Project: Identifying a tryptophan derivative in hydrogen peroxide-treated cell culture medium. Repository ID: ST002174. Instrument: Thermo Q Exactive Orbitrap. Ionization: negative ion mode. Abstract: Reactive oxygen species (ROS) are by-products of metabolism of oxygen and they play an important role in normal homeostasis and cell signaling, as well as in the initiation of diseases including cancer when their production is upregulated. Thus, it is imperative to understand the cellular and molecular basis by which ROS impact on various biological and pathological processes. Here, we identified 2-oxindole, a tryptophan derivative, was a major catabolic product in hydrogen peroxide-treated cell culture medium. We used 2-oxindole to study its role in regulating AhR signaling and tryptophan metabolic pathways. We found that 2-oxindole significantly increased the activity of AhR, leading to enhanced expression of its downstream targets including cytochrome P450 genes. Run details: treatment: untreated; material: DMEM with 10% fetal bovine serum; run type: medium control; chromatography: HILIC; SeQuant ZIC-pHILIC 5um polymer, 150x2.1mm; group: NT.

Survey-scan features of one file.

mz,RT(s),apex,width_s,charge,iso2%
328.0211,400,1.0e5,10,1,24
91.0389,400,4.5e4,10,-,-
89.0135,401,3.4e4,16,-,-
143.0352,403,3.7e4,10,-,-
266.0413,403,2.7e4,18,-,-
119.0351,405,3.6e4,10,-,-
270.0361,405,2.3e4,18,-,-
409.1385,408,1.3e5,12,1,-
204.0636,408,1.2e5,17,1,-
408.1417,408,9.7e4,13,-,-
280.0361,408,6.7e4,13,-,-
292.1404,408,5.4e4,21,-,-
279.0391,408,4.6e4,15,-,-
173.0947,409,1.8e5,17,-,-
121.0284,409,6.3e4,17,-,-
120.0444,409,5.8e4,12,-,-
180.0658,409,3.4e4,16,-,-
419.1660,409,2.5e4,13,-,-
165.0679,412,5.0e4,16,-,-
156.0744,412,4.7e4,15,-,-
214.0908,412,3.7e4,14,-,-
238.0396,412,2.9e4,15,-,-
190.0727,413,1.3e5,56,-,-
351.1330,413,7.9e4,18,1,-
91.0389,413,6.2e4,10,-,-
116.0342,413,4.1e4,22,-,-
260.0595,413,3.4e4,17,-,-
361.1602,413,3.3e4,20,-,-
119.0352,413,3.2e4,12,-,-
143.0353,413,2.9e4,8,-,-
348.0645,415,9.1e4,18,-,-
248.0539,415,5.1e4,24,-,-
416.0147,415,3.2e4,15,-,-
361.0690,416,7.3e4,18,-,-
120.0444,416,5.1e4,8,-,-
339.0360,416,2.4e4,17,-,-
143.0349,417,2.3e4,6,-,-
258.9210,418,5.6e4,220,-,-
362.0660,418,5.5e4,21,-,-
310.0287,418,3.5e4,24,-,-
360.0718,418,3.4e4,18,-,-
89.0088,420,1.4e5,5,-,-
227.0931,420,2.6e4,20,-,-
373.0032,420,2.6e4,19,-,-
170.9961,421,8.8e4,72,-,-
115.0197,421,7.6e4,19,-,-
146.0448,421,4.7e4,19,-,-
189.0455,421,2.4e4,17,-,-
172.0621,422,1.2e5,5,-,-
106.0199,422,9.4e4,6,-,-
184.0623,422,9.2e4,6,-,-
117.0195,422,8.7e4,5,-,-
185.0826,422,7.5e4,6,-,-
183.0669,422,7.3e4,6,-,-
228.0888,422,7.2e4,12,-,-
199.0731,422,6.6e4,6,-,-
133.0397,422,6.3e4,6,-,-
169.0511,422,5.0e4,5,-,-
143.0353,422,4.7e4,6,-,-
147.0301,422,4.5e4,9,-,-
170.0463,422,4.0e4,19,-,-
155.0354,422,4.0e4,6,-,-
179.0567,422,3.6e4,8,-,-
207.0882,422,2.9e4,15,-,-
215.1046,422,2.5e4,23,-,-
240.0888,422,2.4e4,33,-,-
87.0077,423,1.2e5,22,-,-
336.8986,423,8.3e4,44,-,-
148.0619,423,5.3e4,39,-,-
119.0240,423,4.6e4,5,-,-
154.0612,423,4.5e4,13,-,-
133.0303,423,2.6e4,17,-,-
290.9830,423,2.4e4,18,-,-
287.9897,425,9.1e4,19,-,-
162.9592,425,7.3e4,24,-,-
192.9975,425,6.6e4,21,-,-
366.9636,425,6.5e4,17,-,-
269.9791,425,5.6e4,18,-,-
156.9541,425,4.7e4,19,-,-
276.9317,425,4.2e4,30,-,-
211.0082,425,4.0e4,19,-,-
234.9321,425,4.0e4,21,-,-
228.9315,425,3.8e4,19,-,-
139.0060,425,3.1e4,96,-,-
204.9127,425,3.0e4,21,-,-
222.9145,425,2.5e4,12,-,-
173.9567,426,1.8e5,25,1,-
194.9392,426,1.4e5,25,-,-
174.9540,426,1.1e5,25,-,-
221.0119,426,1.1e5,13,-,-
208.9341,426,1.1e5,31,-,-
89.0689,426,9.2e4,9,-,-
134.9721,426,9.1e4,36,-,-
310.9021,426,7.6e4,18,-,-
71.0127,426,6.2e4,26,-,-
210.9311,426,3.9e4,33,-,-
233.9239,426,3.6e4,24,-,-
292.8916,426,3.6e4,22,-,-
262.9896,426,3.4e4,13,-,-
335.9023,426,3.0e4,30,-,-
358.8808,426,3.0e4,24,-,-
96.9763,427,1.9e5,84,-,-
94.9630,427,6.7e4,25,-,-
156.9420,427,5.4e4,19,-,-
289.9857,427,4.4e4,17,-,-
140.9645,427,2.7e4,21,-,-
107.0556,427,2.3e4,8,-,-
94.9967,429,6.1e4,9,-,-
121.0284,430,7.7e4,20,-,-
188.9386,430,7.0e4,25,-,-
286.9120,430,3.2e4,26,-,-
337.8984,430,2.3e4,33,-,-
219.0771,431,1.2e5,16,1,-
91.0389,431,1.1e5,16,-,-
94.9625,431,8.3e4,36,-,-
155.9459,431,3.0e4,26,-,-
201.1126,431,2.6e4,26,-,-
234.9212,432,2.4e4,22,-,-
304.0526,435,2.1e5,13,-,-
94.9960,435,7.6e4,20,-,-
89.0085,435,5.6e4,16,-,-
268.9461,435,3.1e4,15,-,-
276.0442,435,2.7e4,17,-,-
311.0699,435,2.4e4,20,-,-
214.0729,437,6.8e4,23,-,-
135.0666,437,6.5e4,33,-,-
160.0620,437,5.9e4,34,-,-
189.0887,437,5.0e4,17,-,-
164.0650,437,3.7e4,25,-,-
194.9052,437,3.5e4,35,-,-
143.0353,437,3.3e4,24,-,-
119.0352,437,2.9e4,19,-,-
89.0135,437,2.4e4,28,-,-
218.0796,438,1.5e5,20,-,-
242.1045,438,3.3e4,20,-,-
283.1640,439,5.6e4,13,-,-
226.0751,439,2.5e4,6,-,-
136.1001,441,7.5e4,17,-,-
121.0284,441,6.2e4,9,-,-
170.0790,441,6.2e4,16,-,-
106.0206,441,5.9e4,13,-,-
190.0503,441,5.4e4,15,-,-
107.0155,441,2.4e4,13,-,-
129.0049,442,1.2e5,6,-,-
207.0770,442,8.6e4,17,-,-
302.0006,442,6.9e4,12,-,-
380.9754,442,5.4e4,12,-,-
282.1090,442,5.3e4,16,-,-
136.1064,442,3.3e4,16,-,-
152.0013,442,3.0e4,17,-,-
172.0621,443,1.3e5,28,-,-
147.0302,443,3.1e4,20,-,-
179.0568,443,2.7e4,26,-,-
176.0571,443,2.5e4,16,-,-
130.1128,445,1.3e5,16,-,-
130.0591,445,1.3e5,11,-,-
184.0623,445,5.5e4,16,-,-
303.9969,445,4.2e4,12,-,-
213.0134,445,3.5e4,21,-,-
217.0838,445,2.5e4,26,-,-
134.0480,446,2.2e5,18,-,-
281.0540,446,8.8e4,12,-,-
191.0061,446,6.9e4,17,-,-
150.0163,446,3.6e4,19,-,-
280.0570,446,3.1e4,11,-,-
324.9797,447,2.5e4,10,-,-
155.0089,448,5.5e4,21,-,-
184.9891,448,2.4e4,20,-,-
129.0044,450,1.2e5,13,-,-
156.0059,450,7.9e4,18,-,-
161.0461,450,5.6e4,12,-,-
112.0159,450,5.6e4,17,-,-
235.0721,450,3.2e4,21,-,-
214.0095,451,1.8e5,14,-,-
91.0389,451,6.7e4,9,-,-
192.0273,454,4.7e4,13,-,-
235.9916,454,3.0e4,13,-,-
129.0581,455,7.5e4,8,-,-
93.0166,455,6.8e4,13,-,-
106.0600,455,6.2e4,8,-,-
222.0628,455,2.6e4,18,-,-
279.0847,455,2.4e4,21,-,-
136.0272,456,1.7e5,18,-,-
135.0302,456,1.7e5,21,1,-
331.0665,456,1.1e5,17,1,-
94.9965,456,6.2e4,9,-,-
330.0694,458,9.8e4,16,-,-
236.9529,458,7.0e4,31,-,-
352.0520,458,2.4e4,18,-,-
339.9276,460,4.7e4,14,-,-
225.9263,460,4.7e4,10,-,-
273.0764,460,4.7e4,17,-,-
231.9433,460,4.7e4,12,-,-
290.0526,460,3.3e4,22,-,-
150.9201,460,2.9e4,14,-,-
353.0487,460,2.7e4,17,-,-
289.0555,460,2.4e4,22,-,-
188.0688,461,5.1e4,21,-,-
123.9878,461,3.1e4,21,-,-
130.0591,463,9.9e4,5,-,-
